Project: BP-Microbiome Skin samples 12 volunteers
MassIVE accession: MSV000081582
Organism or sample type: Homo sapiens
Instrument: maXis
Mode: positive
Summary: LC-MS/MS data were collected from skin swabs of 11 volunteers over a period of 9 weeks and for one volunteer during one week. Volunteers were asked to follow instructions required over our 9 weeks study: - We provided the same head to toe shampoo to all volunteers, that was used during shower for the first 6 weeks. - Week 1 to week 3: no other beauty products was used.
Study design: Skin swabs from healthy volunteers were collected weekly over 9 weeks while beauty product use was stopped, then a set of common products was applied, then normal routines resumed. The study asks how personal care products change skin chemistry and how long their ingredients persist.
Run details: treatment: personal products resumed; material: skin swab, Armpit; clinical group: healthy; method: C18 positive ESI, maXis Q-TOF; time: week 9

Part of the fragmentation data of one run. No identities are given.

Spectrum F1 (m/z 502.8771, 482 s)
MZ | norm. int.
117.091 | 100
99.083 | 99
108.085 | 68
313.273 | 68
389.298 | 58
232.131 | 53
80.947 | 52
159.125 | 52
173.112 | 50
158.128 | 49
177.123 | 49
485.424 | 47
157.129 | 47
306.834 | 46
206.135 | 44
209.028 | 41
373.701 | 41
189.122 | 41

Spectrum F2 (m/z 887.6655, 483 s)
MZ | norm. int.
173.153 | 100
115.112 | 49
231.195 | 40
101.094 | 34
232.196 | 30
174.153 | 23
289.235 | 22
117.091 | 18
887.668 | 18
175.135 | 16
249.202 | 16
347.279 | 16
407.303 | 15
116.117 | 13
99.082 | 12
481.381 | 11
129.068 | 11
309.228 | 11

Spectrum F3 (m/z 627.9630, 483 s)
MZ | norm. int.
117.090 | 100
270.713 | 82
215.139 | 72
177.113 | 69
244.150 | 68
115.110 | 64
233.176 | 61
144.079 | 59
293.169 | 59
394.788 | 57
422.840 | 57
175.129 | 56
242.841 | 54
462.018 | 51
369.199 | 49
469.379 | 48
625.441 | 47
291.218 | 45

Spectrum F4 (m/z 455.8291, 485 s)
MZ | norm. int.
117.091 | 100
173.153 | 86
115.112 | 76
175.132 | 43
233.174 | 40
174.156 | 32
101.095 | 27
214.153 | 24
81.029 | 23
185.135 | 16
118.093 | 16
193.150 | 16
177.137 | 15
159.138 | 14
176.138 | 14
116.114 | 13
231.195 | 12
135.098 | 11

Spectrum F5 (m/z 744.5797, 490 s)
MZ | norm. int.
744.580 | 100
90.979 | 46
299.194 | 42
134.087 | 40
226.951 | 39
741.479 | 39
309.193 | 36
466.312 | 34
133.083 | 33
742.216 | 33
125.002 | 30
262.063 | 30
572.026 | 30
268.816 | 29
317.848 | 29
396.366 | 29
679.587 | 28
457.372 | 27

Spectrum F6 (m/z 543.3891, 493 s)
MZ | norm. int.
157.120 | 100
206.143 | 50
264.183 | 47
175.131 | 45
159.136 | 43
99.079 | 36
101.095 | 32
235.161 | 32
293.199 | 31
535.874 | 30
233.173 | 29
535.386 | 29
216.164 | 28
117.092 | 27
115.081 | 26
429.278 | 25
215.161 | 23
149.056 | 21

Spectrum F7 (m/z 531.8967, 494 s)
MZ | norm. int.
529.410 | 100
157.122 | 28
117.090 | 16
233.182 | 14
206.141 | 13
99.080 | 11
199.132 | 11
502.820 | 9
101.092 | 8
175.135 | 8
177.113 | 8
495.337 | 8
486.870 | 8
485.038 | 8
223.925 | 8
293.193 | 8
216.168 | 7
387.245 | 7

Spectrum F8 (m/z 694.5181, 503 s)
MZ | norm. int.
117.091 | 100
686.513 | 36
175.132 | 31
687.492 | 31
688.503 | 29
146.108 | 28
233.173 | 28
397.237 | 24
600.446 | 23
315.210 | 23
366.348 | 22
503.322 | 22
327.166 | 22
270.700 | 21
692.534 | 21
234.167 | 21
407.310 | 21
167.015 | 20

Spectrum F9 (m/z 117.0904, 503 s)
MZ | norm. int.
89.979 | 100

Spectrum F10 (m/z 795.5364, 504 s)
MZ | norm. int.
793.546 | 100
159.103 | 41
783.044 | 40
337.256 | 40
271.197 | 38
761.555 | 38
594.813 | 35
398.236 | 33
537.494 | 33
703.496 | 33
481.306 | 32
447.179 | 30
457.712 | 30
161.118 | 29
691.197 | 29
497.369 | 28
215.145 | 27
558.800 | 27

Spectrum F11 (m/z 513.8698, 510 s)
MZ | norm. int.
115.111 | 100
173.154 | 72
117.090 | 58
233.175 | 26
175.133 | 25
101.095 | 19
231.196 | 18
185.134 | 18
81.031 | 17
116.114 | 13
289.235 | 13
214.154 | 11
174.154 | 11
99.079 | 10
118.092 | 9
347.281 | 9
176.137 | 9
159.136 | 8

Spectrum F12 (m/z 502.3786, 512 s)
MZ | norm. int.
117.091 | 100
175.133 | 66
115.112 | 60
173.154 | 42
233.174 | 34
174.155 | 13
115.074 | 12
176.135 | 10
118.095 | 9
291.218 | 9
99.081 | 8
101.095 | 8
116.114 | 8
108.084 | 7
137.107 | 7
135.100 | 7
231.189 | 5
146.116 | 5

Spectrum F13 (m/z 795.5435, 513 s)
MZ | norm. int.
524.359 | 100
524.895 | 81
118.086 | 54
219.120 | 48
347.789 | 46
793.575 | 46
176.033 | 44
336.811 | 41
491.134 | 40
524.857 | 37
662.583 | 37
80.945 | 36
282.292 | 36
630.823 | 36
159.118 | 35
194.982 | 35
628.598 | 35
597.187 | 34

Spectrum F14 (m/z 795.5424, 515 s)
MZ | norm. int.
524.357 | 100
530.297 | 67
184.890 | 66
221.963 | 62
704.305 | 62
793.544 | 60
167.105 | 57
734.455 | 56
218.914 | 55
417.238 | 53
524.861 | 53
532.841 | 51
241.174 | 50
585.436 | 50
792.688 | 47
216.927 | 45
444.774 | 44
664.668 | 44

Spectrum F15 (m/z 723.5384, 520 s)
MZ | norm. int.
117.090 | 100
175.132 | 60
215.139 | 56
145.130 | 50
715.031 | 48
115.075 | 43
389.248 | 39
121.103 | 34
186.122 | 34
505.329 | 34
269.251 | 33
115.088 | 32
366.771 | 32
97.063 | 31
388.259 | 30
407.310 | 30
118.094 | 29
200.861 | 29

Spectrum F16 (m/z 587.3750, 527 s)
MZ | norm. int.
553.378 | 100
553.884 | 81
554.884 | 30
404.253 | 24
554.380 | 23
233.184 | 19
285.131 | 19
366.253 | 19
111.117 | 18
174.152 | 18
313.191 | 18
429.285 | 18
243.191 | 18
357.826 | 18
567.875 | 18
215.157 | 17
553.282 | 17
585.417 | 17

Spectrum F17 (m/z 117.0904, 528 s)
MZ | norm. int.
75.958 | 100
98.961 | 78

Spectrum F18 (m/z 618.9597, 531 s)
MZ | norm. int.
157.118 | 100
115.112 | 92
553.387 | 91
177.118 | 88
582.909 | 78
235.164 | 76
291.210 | 62
434.256 | 57
108.056 | 55
616.435 | 53
233.177 | 50
189.120 | 50
443.296 | 49
561.360 | 48
554.393 | 47
320.256 | 47
253.178 | 46
269.720 | 46

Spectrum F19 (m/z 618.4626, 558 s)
MZ | norm. int.
115.111 | 100
117.092 | 95
101.095 | 44
173.154 | 42
175.135 | 37
233.171 | 34
291.215 | 27
118.094 | 25
231.196 | 22
203.178 | 16
96.862 | 14
99.083 | 14
251.158 | 14
116.941 | 14
272.214 | 14
283.155 | 14
289.238 | 14
314.935 | 14

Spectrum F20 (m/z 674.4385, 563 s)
MZ | norm. int.
640.446 | 100
640.942 | 59
641.450 | 24
641.945 | 24
173.152 | 9
639.807 | 7
654.640 | 5
301.209 | 5
328.267 | 5
641.343 | 5
651.937 | 5
117.090 | 5
308.243 | 5
175.132 | 5
655.444 | 5
671.499 | 5
641.138 | 5
651.444 | 4

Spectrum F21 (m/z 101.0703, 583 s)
MZ | norm. int.
101.069 | 100
100.846 | 38
101.134 | 13

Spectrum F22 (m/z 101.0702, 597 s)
MZ | norm. int.
101.069 | 100
98.512 | 26

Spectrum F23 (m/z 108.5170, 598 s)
MZ | norm. int.
98.013 | 100
98.965 | 25
87.005 | 21
88.023 | 21
106.013 | 21
88.005 | 19
97.011 | 19
90.949 | 15
90.020 | 9
107.017 | 4

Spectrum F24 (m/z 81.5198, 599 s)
MZ | norm. int.
79.016 | 100
79.523 | 60

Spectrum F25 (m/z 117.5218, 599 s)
MZ | norm. int.
99.948 | 100
106.015 | 67
114.953 | 60
100.019 | 59
105.021 | 58
82.012 | 56
103.020 | 53
100.928 | 40
101.008 | 12

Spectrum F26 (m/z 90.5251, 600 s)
MZ | norm. int.
88.023 | 100
79.017 | 50
87.003 | 44
89.025 | 11
88.000 | 9
88.937 | 4
